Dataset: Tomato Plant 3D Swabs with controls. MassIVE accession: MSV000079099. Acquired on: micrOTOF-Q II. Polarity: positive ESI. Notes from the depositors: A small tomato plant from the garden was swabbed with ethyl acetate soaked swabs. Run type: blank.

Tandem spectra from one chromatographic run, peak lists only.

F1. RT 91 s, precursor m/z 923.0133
peak 923.0034 / 1.00, peak 870.2739 / 0.31, peak 789.9812 / 0.88, peak 678.9664 / 0.36, peak 677.9822 / 0.67, peak 657.9553 / 0.42, peak 565.9653 / 0.39, peak 563.9673 / 0.48, peak 545.9509 / 0.39, peak 454.9353 / 0.22, peak 451.9512 / 0.27, peak 321.9319 / 0.46, peak 319.9752 / 0.24, peak 229.9137 / 0.30

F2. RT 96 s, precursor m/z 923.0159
peak 923.0112 / 0.90, peak 789.9827 / 0.62, peak 678.9859 / 0.38, peak 677.9768 / 1.00, peak 565.9767 / 0.21, peak 545.9587 / 0.24, peak 431.9656 / 0.13, peak 376.1508 / 0.21, peak 341.9453 / 0.14, peak 339.9372 / 0.22, peak 321.9342 / 0.17

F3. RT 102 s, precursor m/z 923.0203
peak 923.0244 / 0.82, peak 791.0002 / 0.28, peak 789.9942 / 0.83, peak 678.9694 / 0.18, peak 677.9801 / 1.00, peak 657.9818 / 0.34, peak 629.0301 / 0.16, peak 566.9343 / 0.19, peak 565.9548 / 0.50, peak 562.9204 / 0.24, peak 431.9530 / 0.15, peak 342.9038 / 0.20

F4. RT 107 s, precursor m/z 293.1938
peak 284.1849 / 0.12, peak 250.0850 / 0.07, peak 229.1319 / 0.09, peak 203.1133 / 0.18, peak 202.1096 / 1.00, peak 194.1411 / 0.06, peak 193.1427 / 0.53, peak 145.0514 / 0.16, peak 139.0456 / 0.07, peak 128.1102 / 0.06, peak 123.1156 / 0.20

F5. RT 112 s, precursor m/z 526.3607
peak 526.3597 / 1.00, peak 523.9992 / 0.08, peak 485.2709 / 0.08, peak 448.7999 / 0.07, peak 411.9266 / 0.07, peak 386.2748 / 0.04, peak 385.2556 / 0.07, peak 376.7737 / 0.09, peak 376.2712 / 0.14, peak 375.7663 / 0.17, peak 341.2627 / 0.05, peak 309.8794 / 0.07, peak 234.1768 / 0.07, peak 202.1076 / 0.05

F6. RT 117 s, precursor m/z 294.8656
peak 284.1866 / 0.09, peak 245.1471 / 0.06, peak 228.1304 / 0.07, peak 227.1449 / 0.08, peak 216.1241 / 0.47, peak 203.1130 / 0.16, peak 202.1101 / 1.00, peak 193.1396 / 0.30, peak 184.1418 / 0.06, peak 159.0675 / 0.11, peak 145.0494 / 0.36, peak 143.0959 / 0.19, peak 128.1078 / 0.06, peak 123.1172 / 0.16

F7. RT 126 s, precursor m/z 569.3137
peak 567.3560 / 1.00, peak 541.8033 / 0.09, peak 487.2950 / 0.08, peak 486.2919 / 0.15, peak 485.2890 / 0.37, peak 419.4118 / 0.11, peak 387.1466 / 0.09, peak 376.9054 / 0.09, peak 334.8007 / 0.08, peak 297.0320 / 0.15, peak 285.1853 / 0.17, peak 284.1918 / 0.30, peak 245.1423 / 0.13, peak 202.1030 / 0.11

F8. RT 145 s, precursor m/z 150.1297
peak 150.1286 / 1.00, peak 135.1044 / 0.48, peak 134.0936 / 0.14

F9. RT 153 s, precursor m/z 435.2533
peak 433.2409 / 1.00, peak 432.2281 / 0.21, peak 417.2513 / 0.18, peak 377.2262 / 0.34, peak 338.2345 / 0.30, peak 319.1481 / 0.15, peak 298.2004 / 0.32, peak 256.0981 / 0.21, peak 254.1228 / 0.21, peak 251.1622 / 0.15, peak 250.1504 / 0.20, peak 227.1234 / 0.19, peak 202.1072 / 0.15, peak 171.1017 / 0.24

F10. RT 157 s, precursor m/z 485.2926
peak 483.2592 / 0.68, peak 473.8245 / 0.51, peak 467.7527 / 0.48, peak 446.8702 / 0.57, peak 435.8223 / 0.51, peak 428.8506 / 0.89, peak 413.2632 / 1.00, peak 412.2960 / 0.54, peak 395.1520 / 0.51, peak 360.8315 / 0.62, peak 337.3951 / 0.49, peak 327.1379 / 0.51, peak 315.1075 / 0.65, peak 259.8761 / 0.48

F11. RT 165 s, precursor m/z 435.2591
peak 433.2499 / 1.00, peak 389.2245 / 0.13, peak 377.2273 / 0.25, peak 372.1887 / 0.12, peak 359.0055 / 0.17, peak 317.1703 / 0.17, peak 316.1608 / 0.18, peak 293.1657 / 0.24, peak 288.8387 / 0.15, peak 258.0552 / 0.11, peak 250.1917 / 0.11, peak 192.9565 / 0.15, peak 184.1341 / 0.15

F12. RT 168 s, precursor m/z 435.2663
peak 435.2683 / 1.00, peak 433.2488 / 0.35, peak 426.2533 / 0.06, peak 417.2514 / 0.04, peak 415.2296 / 0.04, peak 410.5034 / 0.05, peak 404.2411 / 0.04, peak 363.1226 / 0.14, peak 337.1415 / 0.04, peak 335.1853 / 0.11, peak 309.0933 / 0.05, peak 269.0977 / 0.05, peak 202.1118 / 0.07, peak 201.0438 / 0.06

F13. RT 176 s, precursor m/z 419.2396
peak 419.2414 / 1.00, peak 417.2426 / 0.11, peak 391.2090 / 0.04, peak 347.2332 / 0.03, peak 335.8751 / 0.04, peak 335.1351 / 0.04, peak 334.9295 / 0.04, peak 310.1263 / 0.04, peak 267.1222 / 0.05, peak 263.0863 / 0.06, peak 231.0728 / 0.04, peak 229.0835 / 0.04, peak 223.0988 / 0.03, peak 206.0920 / 0.04

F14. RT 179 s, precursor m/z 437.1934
peak 437.1956 / 1.00, peak 435.2688 / 0.12, peak 415.2455 / 0.02, peak 346.8397 / 0.02, peak 324.2184 / 0.03, peak 321.1338 / 0.02, peak 303.1207 / 0.05, peak 283.0830 / 0.02, peak 252.1355 / 0.02, peak 236.1320 / 0.02, peak 232.1718 / 0.02, peak 221.1173 / 0.02, peak 171.1294 / 0.02, peak 160.0726 / 0.01

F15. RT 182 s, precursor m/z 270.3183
peak 270.3184 / 1.00, peak 268.2982 / 0.02, peak 221.9237 / 0.02, peak 199.1028 / 0.02, peak 186.0902 / 0.02, peak 185.0845 / 0.12, peak 184.0755 / 0.13, peak 172.0778 / 0.04, peak 160.0651 / 0.02, peak 159.1926 / 0.02, peak 159.0698 / 0.10, peak 158.1902 / 0.15, peak 155.0007 / 0.02, peak 135.0805 / 0.03

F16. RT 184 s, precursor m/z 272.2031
peak 272.2030 / 1.00, peak 270.3180 / 0.41, peak 270.1864 / 0.18, peak 186.0903 / 0.02, peak 185.0846 / 0.02, peak 184.0777 / 0.02, peak 172.0776 / 0.03, peak 160.0699 / 0.01, peak 159.0693 / 0.07, peak 158.1922 / 0.05

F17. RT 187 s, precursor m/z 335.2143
peak 319.0568 / 0.06, peak 285.0608 / 0.08, peak 267.0620 / 0.07, peak 250.0431 / 0.06, peak 249.0487 / 0.20, peak 215.0232 / 0.86, peak 198.0185 / 0.22, peak 197.0138 / 0.67, peak 179.0013 / 0.36, peak 162.0030 / 0.19, peak 160.9916 / 0.82, peak 151.0614 / 0.08, peak 150.0669 / 0.17, peak 149.0619 / 1.00

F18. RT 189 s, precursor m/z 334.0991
peak 301.0367 / 0.06, peak 296.3383 / 0.07, peak 285.0661 / 0.12, peak 273.0798 / 0.08, peak 267.0565 / 0.16, peak 249.0461 / 0.18, peak 233.0398 / 0.06, peak 215.0218 / 0.24, peak 197.0123 / 0.13, peak 179.0017 / 0.19, peak 160.9934 / 0.25, peak 151.0658 / 0.08, peak 150.0673 / 0.07, peak 149.0605 / 1.00

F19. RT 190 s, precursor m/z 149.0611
peak 149.0614 / 0.23, peak 136.1098 / 0.06, peak 135.1041 / 1.00, peak 134.0988 / 0.10

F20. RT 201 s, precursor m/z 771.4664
peak 771.4636 / 1.00, peak 769.4657 / 0.03, peak 768.4508 / 0.02, peak 747.8875 / 0.01, peak 735.4324 / 0.02, peak 727.9408 / 0.02, peak 714.4097 / 0.01, peak 713.8992 / 0.01, peak 713.4037 / 0.01, peak 665.4261 / 0.01, peak 448.2578 / 0.01, peak 443.2120 / 0.01, peak 431.2378 / 0.01, peak 407.2100 / 0.01

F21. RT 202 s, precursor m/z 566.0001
peak 565.9941 / 1.00, peak 564.3480 / 0.30, peak 563.9805 / 0.20, peak 563.3450 / 0.51, peak 495.2526 / 0.08, peak 451.2393 / 0.08, peak 428.7314 / 0.08, peak 423.1965 / 0.09, peak 406.9211 / 0.08, peak 389.1934 / 0.10, peak 365.1395 / 0.27, peak 349.1694 / 0.09, peak 338.1094 / 0.08, peak 288.0805 / 0.08

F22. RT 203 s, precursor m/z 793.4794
peak 793.4695 / 1.00, peak 791.4929 / 0.12, peak 790.5082 / 0.11, peak 617.8616 / 0.15, peak 617.3723 / 0.08, peak 611.4488 / 0.07, peak 478.2742 / 0.13, peak 457.2514 / 0.07, peak 453.2764 / 0.07, peak 452.2581 / 0.07, peak 449.2581 / 0.21, peak 448.2659 / 0.22, peak 388.2602 / 0.08, peak 365.1399 / 0.17

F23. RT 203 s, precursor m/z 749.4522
peak 749.4490 / 1.00, peak 747.4511 / 0.08, peak 746.4410 / 0.03, peak 709.3182 / 0.03, peak 691.8933 / 0.03, peak 683.9094 / 0.03, peak 448.2849 / 0.03, peak 439.2219 / 0.03, peak 409.2740 / 0.03, peak 407.1821 / 0.04, peak 403.2171 / 0.04, peak 368.3435 / 0.03, peak 366.1391 / 0.05, peak 365.1374 / 0.11

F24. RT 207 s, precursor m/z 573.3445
peak 573.3442 / 1.00, peak 571.3267 / 0.03, peak 571.0052 / 0.06, peak 570.6448 / 0.04, peak 561.3146 / 0.03, peak 548.2924 / 0.03, peak 541.8547 / 0.04, peak 432.2105 / 0.04, peak 365.1293 / 0.12, peak 299.1620 / 0.06, peak 291.1837 / 0.03, peak 263.1648 / 0.03, peak 163.0710 / 0.04, peak 144.0813 / 0.03

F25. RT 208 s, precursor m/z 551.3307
peak 551.3316 / 1.00, peak 549.3378 / 0.14, peak 548.3729 / 0.19, peak 547.3823 / 0.08, peak 527.8199 / 0.05, peak 527.3092 / 0.06, peak 519.3348 / 0.06, peak 409.2198 / 0.06, peak 367.1434 / 0.08, peak 366.1423 / 0.43, peak 365.1393 / 0.36, peak 298.1617 / 0.05, peak 293.1667 / 0.06, peak 212.1146 / 0.06

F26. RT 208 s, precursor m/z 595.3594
peak 595.3597 / 1.00, peak 593.3600 / 0.20, peak 592.4041 / 0.38, peak 591.8900 / 0.09, peak 591.3942 / 0.12, peak 578.3937 / 0.14, peak 574.0065 / 0.10, peak 571.3403 / 0.17, peak 563.8802 / 0.12, peak 563.3640 / 0.10, peak 553.3412 / 0.10, peak 417.7298 / 0.09, peak 365.1476 / 0.19, peak 251.1140 / 0.09

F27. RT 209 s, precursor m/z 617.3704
peak 617.3763 / 0.32, peak 615.3645 / 0.20, peak 595.6801 / 0.10, peak 586.3629 / 0.09, peak 585.8718 / 0.23, peak 585.3738 / 0.25, peak 483.2793 / 0.11, peak 400.2194 / 0.10, peak 365.1360 / 0.45, peak 338.0916 / 0.11, peak 337.1043 / 1.00, peak 333.1992 / 0.10, peak 303.1497 / 0.08, peak 301.1463 / 0.09

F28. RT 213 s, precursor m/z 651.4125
peak 651.4124 / 1.00, peak 649.4290 / 0.13, peak 647.9335 / 0.03, peak 492.7566 / 0.02, peak 421.2331 / 0.02, peak 394.2534 / 0.03, peak 373.1473 / 0.02, peak 371.1671 / 0.02, peak 366.1429 / 0.03, peak 365.1469 / 0.02, peak 361.1965 / 0.03, peak 337.1080 / 0.04, peak 323.2619 / 0.04, peak 213.1242 / 0.02

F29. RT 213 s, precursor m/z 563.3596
peak 563.3602 / 1.00, peak 561.3876 / 0.05, peak 560.8494 / 0.01, peak 560.3576 / 0.02, peak 505.2987 / 0.01, peak 450.2133 / 0.01, peak 333.2021 / 0.01, peak 133.0825 / 0.01

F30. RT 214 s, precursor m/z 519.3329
peak 519.3314 / 1.00, peak 517.8274 / 0.01, peak 517.3661 / 0.06, peak 516.8180 / 0.02, peak 516.3201 / 0.04, peak 509.9983 / 0.01, peak 357.7389 / 0.01, peak 357.2568 / 0.01, peak 343.2281 / 0.01, peak 337.1067 / 0.01, peak 265.1541 / 0.01
